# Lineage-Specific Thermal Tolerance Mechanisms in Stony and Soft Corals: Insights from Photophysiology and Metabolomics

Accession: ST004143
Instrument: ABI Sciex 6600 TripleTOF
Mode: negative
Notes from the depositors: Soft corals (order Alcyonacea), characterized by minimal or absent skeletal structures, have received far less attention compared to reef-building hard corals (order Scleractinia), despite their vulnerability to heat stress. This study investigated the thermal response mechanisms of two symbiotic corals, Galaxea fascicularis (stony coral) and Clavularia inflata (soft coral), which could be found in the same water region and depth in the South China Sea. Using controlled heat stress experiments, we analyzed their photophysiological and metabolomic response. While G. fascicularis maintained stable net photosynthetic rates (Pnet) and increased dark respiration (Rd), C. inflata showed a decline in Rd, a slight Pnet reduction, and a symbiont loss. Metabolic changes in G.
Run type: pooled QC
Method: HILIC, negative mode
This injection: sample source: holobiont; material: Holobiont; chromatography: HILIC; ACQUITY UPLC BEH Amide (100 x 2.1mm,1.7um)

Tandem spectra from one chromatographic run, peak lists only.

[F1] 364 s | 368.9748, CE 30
- 59.014 <30>
- 141.016 <11>
- 186.960 <4>
- 204.970 <100>
- 246.983 <4>

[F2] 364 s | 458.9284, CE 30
- 188.941 <4>
- 294.904 <100>
- 376.905 <8>
- 376.917 <4>

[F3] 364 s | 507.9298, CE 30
- 59.013 <47>
- 141.016 <67>
- 145.061 <24>
- 156.026 <25>
- 204.964 <24>
- 246.978 <34>
- 261.990 <67>
- 328.974 <42>
- 343.993 <83>
- 400.868 <100>
- 401.865 <13>
- 401.874 <20>
- 482.871 <66>

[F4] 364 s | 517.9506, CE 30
- 59.015 <25>
- 141.019 <80>
- 188.936 <19>
- 246.991 <12>
- 270.942 <48>
- 271.939 <41>
- 309.942 <15>
- 335.936 <5>
- 352.944 <100>
- 353.947 <97>
- 353.968 <16>
- 400.857 <10>
- 400.883 <5>
- 435.955 <15>
- 440.834 <3>
- 440.869 <13>
- 481.874 <3>
- 482.852 <7>
- 482.867 <5>
- 482.887 <24>
- 483.852 <11>
- 504.858 <6>

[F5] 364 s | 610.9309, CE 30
- 59.014 <63>
- 141.018 <100>
- 141.025 <18>
- 201.020 <29>
- 283.019 <60>
- 283.039 <9>
- 384.963 <10>

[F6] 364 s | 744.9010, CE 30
- 59.011 <3>
- 141.016 <13>
- 141.025 <3>
- 434.944 <20>
- 436.961 <6>
- 458.921 <17>
- 474.927 <6>
- 474.951 <15>
- 498.894 <64>
- 518.987 <6>
- 519.017 <26>
- 540.907 <12>
- 556.941 <60>
- 580.906 <100>
- 601.015 <26>
- 620.859 <13>
- 622.914 <23>
- 638.948 <58>
- 662.910 <36>
- 662.943 <28>

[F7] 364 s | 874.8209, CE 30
- 59.020 <27>
- 141.018 <22>
- 628.841 <36>
- 710.819 <76>
- 792.792 <53>
- 792.829 <100>
- 792.841 <27>
- 792.856 <100>

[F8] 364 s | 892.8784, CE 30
- 141.014 <18>
- 646.872 <14>
- 728.883 <65>
- 728.926 <27>
- 810.891 <100>
- 830.825 <32>

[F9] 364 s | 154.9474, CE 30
- 59.015 <100>
- 76.969 <8>
- 136.935 <7>

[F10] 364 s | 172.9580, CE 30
- 76.971 <9>
- 136.937 <100>
- 154.942 <3>

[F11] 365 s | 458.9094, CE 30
- 294.904 <100>
- 376.909 <13>

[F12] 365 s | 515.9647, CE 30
- 100.985 <9>
- 269.947 <15>
- 290.023 <15>
- 351.969 <100>

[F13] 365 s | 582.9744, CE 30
- 59.014 <8>
- 141.019 <31>
- 294.896 <76>
- 334.905 <27>
- 376.891 <14>
- 376.907 <100>
- 418.849 <23>
- 418.894 <15>
- 418.967 <38>
- 440.895 <31>
- 458.891 <47>
- 458.908 <35>
- 458.920 <12>
- 500.834 <16>
- 500.858 <25>

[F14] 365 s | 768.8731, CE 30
- 59.016 <8>
- 498.904 <23>
- 564.869 <24>
- 604.868 <100>
- 624.956 <51>
- 686.850 <27>
- 686.872 <87>
- 686.891 <40>

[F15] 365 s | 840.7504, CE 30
- 632.822 <17>
- 758.765 <100>

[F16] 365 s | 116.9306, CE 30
- 99.926 <100>

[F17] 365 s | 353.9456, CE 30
- 167.048 <7>
- 187.956 <5>
- 188.938 <100>
- 189.941 <86>
- 227.947 <15>
- 269.972 <6>
- 271.934 <6>

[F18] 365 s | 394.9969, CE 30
- 59.013 <10>
- 141.020 <13>
- 145.063 <8>
- 162.958 <9>
- 167.038 <12>
- 167.048 <3>
- 188.940 <100>
- 207.034 <23>
- 230.933 <12>
- 244.957 <2>
- 270.937 <86>
- 272.905 <46>
- 273.004 <46>
- 288.885 <16>
- 289.041 <7>
- 292.971 <9>
- 312.895 <7>

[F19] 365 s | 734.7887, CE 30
- 546.835 <72>
- 548.818 <52>
- 590.894 <14>
- 612.828 <69>
- 652.772 <43>
- 652.802 <100>
- 652.836 <86>
- 672.901 <22>

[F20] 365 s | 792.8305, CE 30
- 648.960 <96>
- 710.848 <25>
- 710.871 <100>

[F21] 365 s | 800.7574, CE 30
- 718.755 <65>
- 718.779 <100>

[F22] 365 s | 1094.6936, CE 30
- 141.014 <15>
- 1012.692 <69>
- 1094.704 <100>

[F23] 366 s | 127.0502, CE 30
- 44.998 <100>

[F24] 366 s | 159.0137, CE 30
- 58.838 <11>
- 59.015 <100>

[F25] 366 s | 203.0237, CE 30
- 59.015 <100>

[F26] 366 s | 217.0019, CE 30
- 59.014 <100>
- 156.976 <17>
- 156.986 <8>
- 173.012 <4>

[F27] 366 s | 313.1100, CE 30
- 82.973 <4>
- 122.957 <4>
- 127.052 <23>
- 128.033 <11>
- 145.064 <77>
- 162.959 <27>
- 166.950 <19>
- 167.044 <100>
- 188.941 <72>
- 207.034 <51>
- 228.921 <15>
- 255.986 <10>
- 272.903 <13>
- 273.004 <7>

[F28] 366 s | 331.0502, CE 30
- 59.014 <86>
- 99.007 <4>
- 141.016 <20>
- 167.043 <51>
- 186.956 <13>
- 204.970 <100>
- 248.982 <21>

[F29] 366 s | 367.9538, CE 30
- 74.026 <6>
- 171.962 <19>
- 188.938 <63>
- 294.902 <100>

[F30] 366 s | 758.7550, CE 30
- 665.805 <100>

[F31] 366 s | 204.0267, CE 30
- 59.018 <100>

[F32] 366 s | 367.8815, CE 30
- 139.016 <7>
- 188.943 <100>
- 228.927 <10>

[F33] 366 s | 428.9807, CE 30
- 100.973 <4>
- 182.919 <30>
- 182.977 <23>
- 204.976 <16>
- 264.926 <100>
- 264.937 <18>
- 264.972 <6>
- 264.987 <42>

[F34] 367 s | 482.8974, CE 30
- 294.900 <4>
- 294.911 <3>
- 320.972 <2>
- 400.874 <100>

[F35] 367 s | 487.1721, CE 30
- 145.062 <100>
- 158.967 <15>
- 240.962 <31>
- 241.020 <6>
- 380.882 <8>
- 424.895 <16>

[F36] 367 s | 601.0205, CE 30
- 355.006 <29>
- 392.951 <76>
- 437.010 <64>
- 474.931 <100>

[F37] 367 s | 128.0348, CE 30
- 45.993 <100>

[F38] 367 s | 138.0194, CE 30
- 45.993 <100>

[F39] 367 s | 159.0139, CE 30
- 59.014 <100>
- 60.993 <15>
- 116.933 <35>

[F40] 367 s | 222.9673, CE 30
- 59.014 <100>

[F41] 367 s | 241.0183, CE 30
- 59.014 <100>
- 99.951 <37>
- 114.973 <90>
- 115.024 <35>
- 158.963 <62>
- 159.013 <35>

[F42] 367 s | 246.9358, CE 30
- 59.014 <100>
- 100.971 <4>

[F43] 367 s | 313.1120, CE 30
- 82.973 <6>
- 122.962 <3>
- 127.051 <18>
- 128.039 <7>
- 145.059 <46>
- 150.018 <6>
- 162.962 <20>
- 166.947 <16>
- 167.043 <100>
- 188.939 <87>
- 207.036 <24>
- 228.920 <24>
- 228.930 <7>
- 272.906 <3>
- 273.014 <15>

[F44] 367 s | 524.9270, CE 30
- 400.842 <13>
- 400.873 <100>
- 418.965 <38>
- 484.808 <10>
- 484.852 <19>
- 484.871 <6>

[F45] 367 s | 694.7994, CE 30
- 141.022 <38>
- 612.754 <20>
- 612.779 <30>
- 612.808 <100>

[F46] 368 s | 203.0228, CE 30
- 59.014 <100>
- 60.017 <11>
- 139.088 <28>

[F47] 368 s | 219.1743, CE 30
- 59.017 <28>
- 131.002 <21>
- 219.177 <100>

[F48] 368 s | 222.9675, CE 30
- 59.014 <100>

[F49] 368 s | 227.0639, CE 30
- 56.995 <6>
- 59.014 <100>
- 99.005 <5>
- 109.040 <12>
- 127.052 <24>
- 128.034 <5>
- 145.065 <10>
- 166.034 <4>

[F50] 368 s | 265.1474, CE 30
- 56.987 <7>
- 59.015 <32>
- 96.960 <98>
- 100.974 <44>
- 138.936 <5>
- 182.923 <100>
- 220.932 <7>
- 265.144 <56>

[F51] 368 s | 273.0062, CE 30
- 82.975 <5>
- 116.932 <2>
- 149.035 <4>
- 150.016 <12>
- 167.042 <29>
- 167.052 <7>
- 188.939 <100>
- 190.939 <7>
- 228.933 <5>

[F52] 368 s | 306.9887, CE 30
- 59.016 <100>
- 99.002 <14>
- 99.006 <21>
- 141.016 <38>
- 142.984 <35>
- 152.032 <10>

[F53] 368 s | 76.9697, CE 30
- 59.970 <100>
- 76.970 <88>

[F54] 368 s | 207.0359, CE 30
- 82.975 <55>
- 100.972 <60>
- 122.961 <57>
- 127.049 <10>
- 128.038 <10>
- 149.036 <31>
- 150.012 <21>
- 150.019 <63>
- 167.047 <100>

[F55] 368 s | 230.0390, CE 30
- 41.999 <6>
- 61.989 <100>
- 84.043 <6>
- 109.039 <8>
- 127.052 <10>
- 145.060 <7>
- 167.043 <3>

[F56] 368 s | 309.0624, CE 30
- 59.015 <7>
- 127.049 <24>
- 141.018 <46>
- 145.062 <100>

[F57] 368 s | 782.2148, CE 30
- 61.988 <8>
- 141.021 <2>
- 719.200 <1>
- 719.239 <2>
- 782.224 <100>

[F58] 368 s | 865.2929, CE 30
- 719.223 <100>
- 865.290 <4>

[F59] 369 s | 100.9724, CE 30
- 56.987 <28>
- 56.996 <14>
- 60.994 <100>
- 61.001 <29>

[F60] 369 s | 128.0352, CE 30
- 45.994 <100>
